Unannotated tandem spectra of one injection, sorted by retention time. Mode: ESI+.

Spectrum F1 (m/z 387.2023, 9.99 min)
[133.0871, 8%] [162.9162, 6%] [225.0401, 6%] [283.1562, 11%] [299.1540, 8%] [341.1907, 7%] [385.1342, 4%] [385.2572, 49%] [385.3402, 5%] [387.1999, 100%]

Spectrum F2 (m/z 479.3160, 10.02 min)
[98.9836, 100%] [100.9903, 12%] [116.9946, 11%] [124.9341, 7%] [157.1237, 11%] [227.2023, 9%] [255.1695, 14%] [266.0555, 6%] [267.1414, 7%] [267.1696, 8%] [267.8583, 7%] [299.3059, 11%] [312.1443, 9%] [373.1349, 6%] [460.4877, 6%] [460.9525, 6%] [465.3831, 8%] [476.2926, 6%] [477.3273, 8%]

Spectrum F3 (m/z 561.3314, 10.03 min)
[117.0940, 5%] [124.0871, 18%] [209.1221, 5%] [281.3005, 5%] [283.2786, 5%] [303.1565, 5%] [321.2883, 4%] [327.3357, 7%] [415.2364, 4%] [430.2906, 6%] [457.2727, 9%] [469.2966, 5%] [479.3241, 5%] [500.1581, 5%] [513.3745, 5%] [515.3137, 13%] [535.2147, 5%] [558.4009, 7%] [559.3851, 100%] [559.5035, 16%] [559.8063, 5%] [561.3239, 96%]

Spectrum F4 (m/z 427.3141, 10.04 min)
[90.9759, 83%] [167.0389, 90%] [171.1301, 69%] [180.0829, 59%] [258.8907, 100%] [313.2649, 69%] [331.2077, 86%] [381.1787, 90%] [408.3774, 97%] [425.1487, 69%] [425.2895, 76%] [425.3462, 93%] [425.4658, 62%]

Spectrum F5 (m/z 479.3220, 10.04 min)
[98.9838, 45%] [99.9907, 4%] [116.9925, 5%] [124.9320, 5%] [193.0510, 4%] [203.1264, 5%] [235.2423, 6%] [252.0538, 5%] [267.1685, 4%] [268.1823, 5%] [276.8833, 5%] [311.1380, 4%] [315.1929, 4%] [361.1939, 4%] [421.2059, 11%] [435.3585, 13%] [435.3880, 10%] [436.3572, 5%] [463.4046, 4%] [476.2849, 4%] [477.2711, 4%] [479.3254, 100%]

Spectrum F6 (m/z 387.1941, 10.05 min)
[168.0778, 6%] [283.1406, 4%] [327.2811, 6%] [340.3516, 3%] [341.1916, 24%] [342.2032, 4%] [385.2545, 32%] [385.3050, 4%] [387.1997, 100%]

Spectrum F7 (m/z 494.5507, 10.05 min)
[98.9839, 100%] [116.9994, 25%] [137.1336, 14%] [150.0974, 18%] [217.0775, 16%] [225.2531, 16%] [267.1732, 18%] [272.8083, 18%] [303.8298, 16%] [319.8027, 14%] [363.7798, 11%] [435.3578, 17%] [452.4536, 35%] [457.3418, 18%] [478.2490, 20%] [478.8250, 11%] [489.8145, 11%] [492.3778, 14%]

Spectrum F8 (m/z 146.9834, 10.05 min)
[104.0447, 7%] [121.9708, 5%] [123.9639, 100%] [133.9613, 15%] [146.9799, 28%]

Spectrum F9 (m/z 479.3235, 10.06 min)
[85.0283, 9%] [85.0991, 5%] [98.9820, 55%] [125.1377, 6%] [142.9484, 12%] [197.1957, 9%] [245.1003, 5%] [256.2665, 7%] [266.2884, 5%] [267.1713, 13%] [283.1809, 5%] [290.8263, 6%] [292.2264, 6%] [311.1302, 10%] [378.1910, 8%] [415.0042, 6%] [435.3636, 19%] [479.3230, 100%]

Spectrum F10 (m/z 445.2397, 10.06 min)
[187.0327, 5%] [261.1137, 6%] [278.8754, 3%] [341.0487, 5%] [375.7644, 6%] [384.9884, 6%] [397.3102, 4%] [399.2431, 26%] [400.2365, 7%] [411.2421, 5%] [428.7681, 6%] [443.0664, 3%] [443.1963, 3%] [443.2964, 27%] [443.3359, 25%] [445.2412, 100%]

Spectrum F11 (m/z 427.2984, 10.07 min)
[84.0441, 5%] [166.1182, 5%] [225.7788, 7%] [268.9638, 4%] [317.2703, 4%] [329.2276, 6%] [387.0115, 6%] [425.2841, 5%] [425.3254, 4%] [425.4590, 4%] [427.3030, 100%]

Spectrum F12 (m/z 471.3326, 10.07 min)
[133.0804, 5%] [148.9374, 3%] [336.8113, 4%] [346.8878, 4%] [370.3209, 3%] [450.8428, 4%] [451.4051, 2%] [453.1252, 3%] [466.2508, 3%] [468.2973, 4%] [468.4140, 3%] [468.4967, 3%] [468.5353, 7%] [469.3138, 8%] [469.3549, 6%] [471.3291, 100%]

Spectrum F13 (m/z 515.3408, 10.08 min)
[98.9836, 100%] [159.0837, 43%] [165.0851, 45%] [171.1324, 31%] [189.0934, 37%] [190.9040, 37%] [197.1197, 40%] [242.2806, 43%] [265.1694, 31%] [268.1835, 39%] [284.2592, 39%] [386.9823, 27%] [411.2928, 42%] [445.2690, 54%] [457.2524, 31%] [457.3512, 34%] [473.9532, 27%] [474.9806, 27%] [513.3430, 42%] [513.3737, 33%] [513.4152, 46%] [513.5170, 49%]

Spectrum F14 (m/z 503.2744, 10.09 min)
[140.0839, 44%] [150.1009, 36%] [163.1480, 36%] [210.2225, 31%] [223.1845, 30%] [284.8046, 28%] [319.1303, 26%] [353.2375, 21%] [399.2181, 30%] [415.2257, 25%] [457.2202, 28%] [457.2836, 83%] [458.1437, 27%] [458.2826, 23%] [460.9816, 26%] [495.8360, 23%] [500.3416, 22%] [501.3013, 81%] [501.3409, 65%] [501.3769, 100%]

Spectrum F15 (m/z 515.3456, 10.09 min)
[85.0467, 97%] [98.9899, 100%] [155.0355, 68%] [190.9012, 47%] [239.1169, 95%] [241.1937, 95%] [267.1678, 79%] [289.1547, 79%] [355.1886, 68%] [394.4101, 68%] [431.2265, 55%] [451.2419, 50%] [457.3668, 66%] [459.3443, 68%] [489.8070, 74%] [497.0142, 47%] [512.4053, 45%] [513.3293, 42%] [513.4139, 45%] [513.6091, 66%]

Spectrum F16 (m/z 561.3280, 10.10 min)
[124.0857, 14%] [125.0820, 4%] [129.0611, 4%] [131.0874, 5%] [169.0492, 4%] [177.1106, 4%] [180.8751, 3%] [282.2816, 13%] [283.2545, 3%] [299.3008, 4%] [310.3110, 6%] [457.2741, 3%] [513.3933, 3%] [515.3300, 6%] [521.7740, 3%] [544.3270, 3%] [558.5003, 6%] [559.1771, 3%] [559.2958, 14%] [559.3810, 100%] [559.5205, 18%] [561.3279, 95%]

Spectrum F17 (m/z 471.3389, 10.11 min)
[215.0344, 6%] [231.2517, 7%] [249.1791, 6%] [268.9561, 14%] [299.2440, 9%] [303.0378, 9%] [305.1611, 5%] [363.1678, 15%] [413.1935, 6%] [424.3387, 8%] [452.3626, 5%] [466.3511, 6%] [468.2733, 9%] [468.3164, 7%] [468.5359, 5%] [469.3450, 7%] [469.4125, 8%] [471.3330, 100%]

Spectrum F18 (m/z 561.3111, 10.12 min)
[90.0534, 4%] [124.0836, 6%] [235.2035, 6%] [255.2332, 5%] [282.2834, 6%] [283.1658, 5%] [292.2357, 4%] [294.9672, 4%] [309.7056, 9%] [310.3151, 16%] [316.9555, 6%] [352.1843, 4%] [359.2033, 6%] [390.1501, 5%] [443.2332, 6%] [457.0180, 5%] [458.2876, 4%] [515.3168, 11%] [558.3997, 6%] [558.5245, 5%] [559.3809, 100%] [559.5123, 36%]

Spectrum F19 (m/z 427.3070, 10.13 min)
[111.1195, 86%] [121.1039, 92%] [190.8988, 56%] [196.9335, 89%] [273.1122, 50%] [291.1437, 53%] [354.3431, 75%] [360.9797, 81%] [382.0732, 61%] [407.1374, 50%] [407.2992, 78%] [424.4531, 69%] [425.2140, 100%]

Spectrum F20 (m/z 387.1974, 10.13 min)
[97.0997, 3%] [111.0796, 2%] [137.0205, 4%] [216.9228, 2%] [295.1958, 4%] [310.0926, 2%] [319.9980, 3%] [341.2155, 4%] [371.2089, 2%] [384.4040, 3%] [384.7376, 2%] [385.2216, 6%] [385.2606, 28%] [385.3482, 2%] [387.1983, 100%]

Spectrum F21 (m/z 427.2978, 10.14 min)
[241.2278, 6%] [259.1354, 11%] [260.1056, 6%] [277.0748, 6%] [342.9695, 8%] [424.9710, 5%] [425.0896, 8%] [425.2476, 8%] [425.3050, 12%] [425.3490, 5%] [425.4820, 6%] [427.3027, 100%]

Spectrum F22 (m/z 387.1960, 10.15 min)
[89.0634, 7%] [219.0637, 4%] [283.1522, 6%] [295.1933, 3%] [312.3251, 4%] [325.2208, 3%] [340.2162, 3%] [341.1500, 5%] [341.2059, 12%] [352.2805, 4%] [353.1934, 6%] [385.2248, 4%] [385.2593, 12%] [385.3005, 4%] [387.2002, 100%]

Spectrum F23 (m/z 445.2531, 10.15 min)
[107.0688, 18%] [208.9600, 15%] [265.1283, 18%] [341.2022, 22%] [357.1803, 12%] [399.2334, 42%] [400.2447, 19%] [423.4441, 23%] [427.2256, 12%] [443.3006, 59%] [443.3319, 100%]

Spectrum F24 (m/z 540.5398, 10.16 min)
[87.0409, 10%] [213.1546, 11%] [265.2763, 9%] [266.2801, 21%] [281.2945, 13%] [282.2793, 33%] [283.2751, 32%] [284.2956, 24%] [299.3027, 11%] [300.3163, 13%] [302.2996, 12%] [479.3323, 10%] [500.9605, 9%] [512.0033, 12%] [522.5217, 41%] [523.5402, 11%] [537.2664, 10%] [537.5378, 45%] [538.2500, 10%] [538.3326, 14%] [538.5319, 18%] [540.5329, 100%]

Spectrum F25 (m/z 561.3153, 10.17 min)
[84.0465, 8%] [124.0866, 18%] [125.0833, 9%] [282.2785, 23%] [283.2629, 8%] [310.3139, 10%] [343.2028, 7%] [397.0000, 8%] [445.3059, 8%] [457.2643, 7%] [458.2796, 7%] [459.2902, 7%] [468.0801, 11%] [513.3732, 8%] [515.3159, 18%] [519.0007, 11%] [558.3805, 9%] [559.2502, 13%] [559.3127, 9%] [559.3772, 100%] [559.4979, 21%] [559.5325, 26%]

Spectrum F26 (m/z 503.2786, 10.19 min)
[115.0747, 3%] [248.1645, 4%] [311.3026, 4%] [324.3185, 4%] [432.9217, 3%] [437.2277, 4%] [442.3155, 4%] [457.2800, 8%] [458.2104, 3%] [460.3329, 4%] [500.3486, 4%] [501.3475, 20%] [503.2843, 100%]

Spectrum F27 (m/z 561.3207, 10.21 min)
[124.0824, 9%] [125.0817, 6%] [135.1198, 5%] [164.0042, 6%] [226.1201, 5%] [282.2771, 4%] [284.7010, 5%] [292.2337, 5%] [299.3044, 4%] [307.2567, 4%] [310.3100, 7%] [381.2574, 3%] [390.9665, 4%] [457.2762, 4%] [467.2793, 3%] [473.2725, 5%] [515.3254, 8%] [548.1439, 4%] [558.4915, 5%] [559.3746, 94%] [559.5206, 21%] [561.3246, 100%]

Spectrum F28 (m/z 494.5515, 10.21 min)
[98.9854, 100%] [177.1103, 30%] [267.1837, 86%] [300.9676, 21%] [318.7809, 28%] [329.0931, 22%] [339.3087, 23%] [363.1717, 20%] [363.2832, 22%] [406.8902, 27%] [435.2103, 21%] [435.2709, 29%] [435.3556, 66%] [452.0225, 34%] [457.2444, 22%] [458.3489, 21%] [472.7971, 30%] [477.2885, 26%] [480.2121, 20%] [489.7898, 21%] [491.2712, 24%] [492.5231, 27%]

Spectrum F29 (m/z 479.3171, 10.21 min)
[89.0547, 5%] [97.0986, 6%] [98.9833, 22%] [116.9956, 7%] [189.1360, 10%] [190.9954, 6%] [221.1532, 6%] [223.9285, 5%] [267.1748, 6%] [268.1778, 5%] [311.1388, 4%] [312.1422, 6%] [421.7693, 7%] [435.3584, 8%] [436.3580, 12%] [436.9679, 5%] [449.1711, 7%] [476.2869, 5%] [479.3216, 100%]

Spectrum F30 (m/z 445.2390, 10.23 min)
[83.0847, 8%] [156.0478, 3%] [234.1182, 4%] [314.9957, 8%] [376.2019, 5%] [376.2383, 3%] [399.2367, 13%] [401.0034, 5%] [411.2454, 5%] [412.1776, 5%] [443.3054, 21%] [443.4199, 7%] [445.2424, 100%]

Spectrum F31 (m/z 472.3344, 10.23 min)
[98.9841, 70%] [122.9666, 22%] [145.0875, 36%] [242.2856, 32%] [267.1776, 46%] [339.1515, 28%] [369.2243, 36%] [416.7318, 32%] [426.0414, 26%] [426.2807, 35%] [472.3283, 100%]

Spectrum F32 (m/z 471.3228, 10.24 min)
[157.1035, 51%] [162.1342, 73%] [213.1879, 43%] [307.1680, 71%] [455.7952, 61%] [468.3686, 100%] [468.5467, 57%] [469.1638, 35%] [469.2815, 37%]

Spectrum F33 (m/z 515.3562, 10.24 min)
[134.0870, 7%] [179.0728, 9%] [191.8854, 6%] [198.0190, 8%] [270.9251, 8%] [314.9662, 6%] [411.2678, 13%] [413.0011, 13%] [446.2892, 8%] [467.3549, 6%] [469.3146, 6%] [470.3181, 13%] [473.2834, 11%] [474.9856, 6%] [512.2337, 6%] [512.3779, 18%] [513.2556, 15%] [513.3875, 10%] [515.3495, 100%]

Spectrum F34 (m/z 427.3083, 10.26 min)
[90.9753, 8%] [171.1484, 11%] [257.9720, 8%] [306.8257, 5%] [414.3555, 7%] [425.2803, 6%] [427.3056, 100%]

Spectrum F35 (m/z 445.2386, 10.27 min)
[204.0823, 3%] [245.1510, 4%] [295.1928, 5%] [301.1458, 4%] [341.1785, 5%] [360.9858, 4%] [399.2378, 17%] [401.2336, 3%] [443.2987, 33%] [443.3285, 32%] [445.2380, 100%]

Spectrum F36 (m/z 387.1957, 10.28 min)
[219.0652, 3%] [266.2486, 4%] [341.1938, 16%] [342.1833, 4%] [356.0547, 5%] [377.7927, 5%] [385.2616, 19%] [387.1995, 100%]

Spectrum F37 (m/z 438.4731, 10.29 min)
[85.1012, 4%] [97.0619, 3%] [98.9838, 100%] [99.9842, 4%] [116.9935, 6%] [145.0829, 3%] [151.1136, 2%] [159.0817, 4%] [183.0978, 4%] [186.1875, 3%] [203.1341, 4%] [256.0840, 5%] [267.1729, 3%] [290.9862, 4%] [379.2035, 3%] [391.1646, 3%] [396.4230, 3%] [436.9705, 5%] [438.4666, 28%]

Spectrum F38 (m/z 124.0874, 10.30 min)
[121.9631, 3%] [124.0861, 100%]

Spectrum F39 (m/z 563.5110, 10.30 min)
[95.0873, 3%] [98.9823, 4%] [137.0935, 4%] [153.1296, 4%] [181.1571, 3%] [193.1546, 3%] [207.1433, 3%] [258.1271, 3%] [281.2896, 3%] [282.2680, 4%] [299.1408, 3%] [310.3081, 11%] [469.3158, 5%] [480.3316, 5%] [515.3141, 10%] [533.3284, 4%] [539.7847, 4%] [560.3766, 7%] [560.5170, 10%] [561.3254, 100%] [561.4187, 4%] [561.5328, 5%]

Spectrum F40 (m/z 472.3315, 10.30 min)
[84.0429, 20%] [94.9429, 28%] [154.1300, 24%] [298.8285, 18%] [311.6875, 16%] [327.2910, 19%] [413.2316, 14%] [427.2657, 26%] [435.3622, 19%] [448.0039, 24%] [467.7491, 16%] [470.1989, 19%] [470.2343, 27%] [472.3336, 100%]

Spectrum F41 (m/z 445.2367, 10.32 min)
[183.0598, 8%] [249.0799, 6%] [271.1101, 6%] [309.0798, 7%] [311.1562, 8%] [320.7253, 7%] [341.1729, 5%] [344.6577, 4%] [352.6784, 9%] [353.1792, 15%] [354.1808, 9%] [389.7179, 6%] [390.2008, 6%] [399.2364, 22%] [400.2390, 10%] [441.4555, 6%] [443.2975, 17%] [443.3350, 31%] [445.2413, 100%]

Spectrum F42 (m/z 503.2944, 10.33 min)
[168.0715, 62%] [241.1003, 42%] [254.9750, 62%] [357.2091, 89%] [399.2382, 82%] [404.4880, 49%] [411.2743, 44%] [445.2239, 44%] [457.2817, 73%] [465.5312, 62%] [500.3503, 53%] [500.4882, 42%] [501.0181, 47%] [501.1585, 78%] [501.3418, 100%] [501.3737, 73%]

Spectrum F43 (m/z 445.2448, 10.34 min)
[147.0692, 5%] [173.1323, 4%] [228.0967, 3%] [232.0472, 3%] [308.9826, 3%] [316.0464, 3%] [353.1864, 5%] [353.6797, 2%] [390.7119, 9%] [399.2322, 8%] [418.0611, 3%] [442.2487, 3%] [443.2498, 4%] [443.3068, 16%] [443.3344, 17%] [445.2388, 100%]

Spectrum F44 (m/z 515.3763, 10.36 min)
[84.0434, 51%] [98.9843, 100%] [141.0874, 43%] [148.0485, 36%] [207.0359, 59%] [257.2477, 44%] [268.9816, 36%] [308.1916, 43%] [410.7767, 43%] [412.2915, 36%] [427.2669, 62%] [458.3525, 33%] [467.3695, 69%] [469.3192, 56%] [471.3049, 38%] [482.8197, 54%] [495.1549, 41%] [495.8255, 34%] [497.3548, 39%] [512.4216, 34%] [513.3459, 56%] [513.3949, 59%]

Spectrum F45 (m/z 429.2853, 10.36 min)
[90.9673, 9%] [177.0706, 9%] [207.1024, 11%] [218.0950, 13%] [368.2942, 8%] [380.9752, 6%] [426.4050, 9%] [427.3011, 100%] [429.2864, 79%]

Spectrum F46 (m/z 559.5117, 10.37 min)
[82.9467, 26%] [87.0431, 19%] [124.0907, 18%] [170.1925, 11%] [204.1314, 22%] [261.9225, 12%] [266.1623, 19%] [328.2836, 14%] [329.1931, 19%] [351.6815, 29%] [371.0999, 19%] [371.2296, 20%] [445.2383, 17%] [457.2805, 19%] [458.3174, 19%] [469.2957, 18%] [516.2790, 27%] [540.3492, 12%] [555.8884, 15%] [556.8870, 19%] [557.3647, 41%] [559.5179, 100%]

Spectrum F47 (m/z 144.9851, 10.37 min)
[103.9570, 2%] [121.8725, 3%] [121.9671, 100%] [122.9645, 4%] [131.9631, 18%]

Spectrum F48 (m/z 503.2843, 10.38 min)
[95.0848, 5%] [311.1768, 6%] [319.1399, 5%] [340.8118, 4%] [353.2276, 3%] [367.2124, 3%] [369.1181, 3%] [388.9912, 5%] [415.2310, 5%] [457.2733, 17%] [458.2856, 4%] [499.2494, 3%] [500.2593, 4%] [500.3889, 3%] [500.4667, 8%] [501.3005, 5%] [501.3393, 8%] [501.3956, 4%] [503.2812, 100%]

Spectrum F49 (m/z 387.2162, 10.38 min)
[175.0080, 17%] [283.1498, 31%] [341.1886, 35%] [341.2522, 25%] [342.1674, 21%] [385.2576, 100%]

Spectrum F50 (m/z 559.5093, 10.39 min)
[87.0452, 32%] [124.0797, 41%] [173.1574, 54%] [217.1019, 34%] [249.0632, 32%] [255.2308, 61%] [343.2649, 34%] [349.0711, 37%] [393.1300, 34%] [443.3085, 42%] [457.2669, 83%] [460.2555, 39%] [473.2896, 49%] [515.3299, 100%] [516.3304, 61%] [517.3277, 47%] [525.1518, 49%] [529.8967, 32%] [539.8109, 36%] [557.3417, 32%] [557.3854, 68%] [557.4195, 59%]

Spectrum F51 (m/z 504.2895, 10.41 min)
[155.0709, 43%] [242.1356, 31%] [288.2259, 30%] [339.2120, 25%] [369.2397, 49%] [399.2380, 70%] [417.3257, 34%] [436.9918, 27%] [457.2714, 100%] [458.2783, 31%] [460.9756, 25%] [465.0150, 39%] [481.8080, 27%] [499.4536, 40%] [501.3185, 51%] [501.3410, 57%] [501.3840, 64%] [502.3132, 33%] [502.3504, 31%]

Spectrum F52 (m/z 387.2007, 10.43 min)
[93.0682, 7%] [181.1288, 8%] [211.1000, 9%] [269.1437, 6%] [275.1654, 5%] [283.1711, 7%] [303.1525, 7%] [329.1616, 7%] [329.2018, 9%] [341.1637, 6%] [341.2070, 9%] [348.9905, 4%] [366.9763, 10%] [371.2234, 12%] [385.1704, 9%] [385.2598, 67%] [385.3069, 5%] [387.1988, 100%]

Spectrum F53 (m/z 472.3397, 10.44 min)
[207.0882, 30%] [229.8748, 23%] [251.0379, 28%] [369.2351, 20%] [410.1958, 25%] [425.3022, 18%] [470.1654, 17%] [472.3376, 100%]

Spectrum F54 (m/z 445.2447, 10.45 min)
[201.1672, 4%] [205.1309, 4%] [316.1204, 3%] [317.1728, 6%] [341.1832, 5%] [399.2319, 9%] [401.2438, 4%] [409.1985, 5%] [443.2351, 9%] [443.2974, 27%] [443.3364, 17%] [443.4393, 5%] [445.2405, 100%]

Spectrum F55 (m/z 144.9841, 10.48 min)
[103.9526, 3%] [121.9657, 100%] [123.9615, 2%] [131.9605, 25%] [144.9828, 31%]

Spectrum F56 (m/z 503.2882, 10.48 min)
[88.0491, 4%] [185.0567, 4%] [397.9075, 3%] [411.2715, 3%] [457.2755, 12%] [458.2762, 4%] [473.2101, 3%] [482.1487, 7%] [500.3054, 5%] [500.3672, 5%] [501.2459, 5%] [501.3099, 6%] [501.3535, 13%] [503.2827, 100%]

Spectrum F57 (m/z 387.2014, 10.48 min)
[157.0824, 5%] [177.1135, 5%] [295.1934, 4%] [321.2461, 4%] [323.9613, 5%] [341.1983, 13%] [341.9751, 3%] [367.0002, 5%] [385.2242, 3%] [385.2561, 9%] [385.2963, 8%] [385.4556, 3%] [387.1984, 100%]

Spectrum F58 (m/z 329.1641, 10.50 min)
[115.0437, 64%] [115.0917, 38%] [151.1512, 82%] [211.8895, 42%] [237.2062, 73%] [252.9055, 51%] [263.8926, 38%] [311.2462, 44%] [327.2740, 100%]

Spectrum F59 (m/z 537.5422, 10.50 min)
[281.2944, 19%] [282.2805, 100%] [283.2835, 20%] [299.3061, 24%] [300.3058, 5%] [537.5358, 87%]

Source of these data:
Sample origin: Homo sapiens
MS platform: maXis
Study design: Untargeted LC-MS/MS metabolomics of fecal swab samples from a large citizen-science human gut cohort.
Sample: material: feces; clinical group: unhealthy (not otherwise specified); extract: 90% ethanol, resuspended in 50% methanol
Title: AmericanGut3K dataset
Tags: Fecal
Repository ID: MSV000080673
